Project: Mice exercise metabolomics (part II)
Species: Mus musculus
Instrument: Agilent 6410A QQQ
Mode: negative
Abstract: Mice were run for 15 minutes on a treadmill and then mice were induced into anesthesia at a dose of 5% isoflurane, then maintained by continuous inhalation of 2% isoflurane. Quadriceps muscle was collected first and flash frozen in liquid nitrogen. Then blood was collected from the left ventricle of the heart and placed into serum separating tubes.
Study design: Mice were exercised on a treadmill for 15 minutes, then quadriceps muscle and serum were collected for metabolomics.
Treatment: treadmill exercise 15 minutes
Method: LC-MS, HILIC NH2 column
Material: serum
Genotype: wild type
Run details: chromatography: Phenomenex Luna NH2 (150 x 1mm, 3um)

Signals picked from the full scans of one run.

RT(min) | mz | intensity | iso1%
5.47 | 294.072 | 2.4e3 | -
5.47 | 149.051 | 1.0e3 | -
5.47 | 325.025 | 8.9e2 | -
5.49 | 274.053 | 2.1e3 | -
5.50 | 172.959 | 2.2e3 | -
5.50 | 141.018 | 1.8e3 | -
5.50 | 177.043 | 1.1e3 | -
5.50 | 187.110 | 9.4e2 | -
5.52 | 217.030 | 2.0e3 | -
5.52 | 437.047 | 8.7e2 | -
5.52 | 818.548 | 8.5e2 | -
5.52 | 209.070 | 8.4e2 | -
5.54 | 345.093 | 1.6e3 | -
5.54 | 341.109 | 1.5e3 | -
5.54 | 208.936 | 9.1e2 | -
5.55 | 342.131 | 9.9e2 | -
5.55 | 121.030 | 9.2e2 | -
5.57 | 271.084 | 1.1e3 | -
5.57 | 293.077 | 8.9e2 | -
5.59 | 315.254 | 2.1e3 | -
5.59 | 325.020 | 1.1e3 | -
5.59 | 444.976 | 1.0e3 | -
5.59 | 235.182 | 8.8e2 | -
5.59 | 341.031 | 8.0e2 | -
5.60 | 217.121 | 1.1e3 | -
5.60 | 276.051 | 8.5e2 | -
5.62 | 906.530 | 2.3e3 | 54
5.62 | 889.579 | 1.5e3 | 62
5.62 | 221.068 | 1.3e3 | -
5.62 | 788.539 | 1.0e3 | -
5.64 | 908.542 | 2.9e3 | -
5.64 | 380.088 | 2.5e3 | -
5.64 | 351.227 | 1.4e3 | -
5.64 | 329.094 | 1.0e3 | -
5.64 | 305.067 | 9.4e2 | -
5.65 | 339.035 | 1.6e3 | 22
5.65 | 195.812 | 1.6e3 | -
5.65 | 208.936 | 1.5e3 | -
5.65 | 435.044 | 1.4e3 | -
5.65 | 318.094 | 1.0e3 | -
5.65 | 211.065 | 9.4e2 | -
5.65 | 394.978 | 8.9e2 | -
5.65 | 865.580 | 8.4e2 | -
5.67 | 1179.737 | 3.4e3 | -
5.67 | 888.576 | 2.6e3 | -
5.67 | 180.991 | 1.2e3 | -
5.67 | 1181.745 | 1.1e3 | -
5.67 | 494.975 | 8.9e2 | -
5.69 | 351.232 | 1.4e3 | -
5.69 | 199.171 | 1.0e3 | -
5.70 | 263.059 | 1.7e3 | -
5.70 | 887.560 | 1.1e3 | -
5.70 | 330.979 | 1.1e3 | -
5.70 | 265.149 | 9.6e2 | -
5.70 | 217.118 | 9.2e2 | -
5.70 | 330.082 | 8.1e2 | -
5.72 | 248.044 | 1.8e3 | -
5.72 | 263.056 | 1.3e3 | -
5.74 | 870.623 | 3.0e3 | 52
5.74 | 115.077 | 1.6e3 | -
5.75 | 862.560 | 3.2e3 | 51
5.75 | 230.987 | 1.5e3 | -
5.75 | 868.606 | 1.0e3 | -
5.77 | 864.574 | 1.9e3 | -
5.77 | 197.809 | 1.9e3 | -
5.77 | 220.118 | 1.5e3 | -
5.77 | 858.612 | 1.2e3 | -
5.79 | 845.611 | 2.5e3 | 38
5.79 | 208.070 | 2.3e3 | -
5.79 | 171.009 | 1.2e3 | -
5.80 | 180.040 | 8.5e2 | -
5.82 | 180.035 | 1.1e3 | -
5.82 | 806.990 | 8.9e2 | -
5.84 | 860.545 | 2.5e3 | -
5.85 | 644.962 | 8.8e2 | -
5.87 | 987.581 | 2.6e3 | -
5.87 | 989.591 | 9.7e2 | -
5.89 | 820.536 | 2.2e3 | -
5.89 | 280.984 | 1.3e3 | -
5.90 | 850.555 | 1.6e3 | 43
5.90 | 861.549 | 1.5e3 | -
5.92 | 188.019 | 1.6e3 | -
5.92 | 910.469 | 1.1e3 | 46
5.95 | 859.535 | 1.1e3 | -
5.95 | 199.173 | 8.5e2 | -
5.97 | 819.538 | 2.1e3 | -
5.99 | 988.584 | 1.7e3 | -
5.99 | 235.182 | 1.5e3 | -
5.99 | 748.503 | 1.3e3 | 64
5.99 | 221.080 | 1.2e3 | -
5.99 | 197.811 | 1.1e3 | -
6.00 | 854.498 | 3.5e3 | 57
6.00 | 842.590 | 2.5e3 | -
6.00 | 136.035 | 1.4e3 | -
6.00 | 914.471 | 1.2e3 | -
6.00 | 284.270 | 8.0e2 | -
6.02 | 271.088 | 1.0e3 | -
6.02 | 873.487 | 8.1e2 | 46
6.04 | 894.493 | 3.2e3 | 48
6.04 | 858.528 | 2.2e3 | -
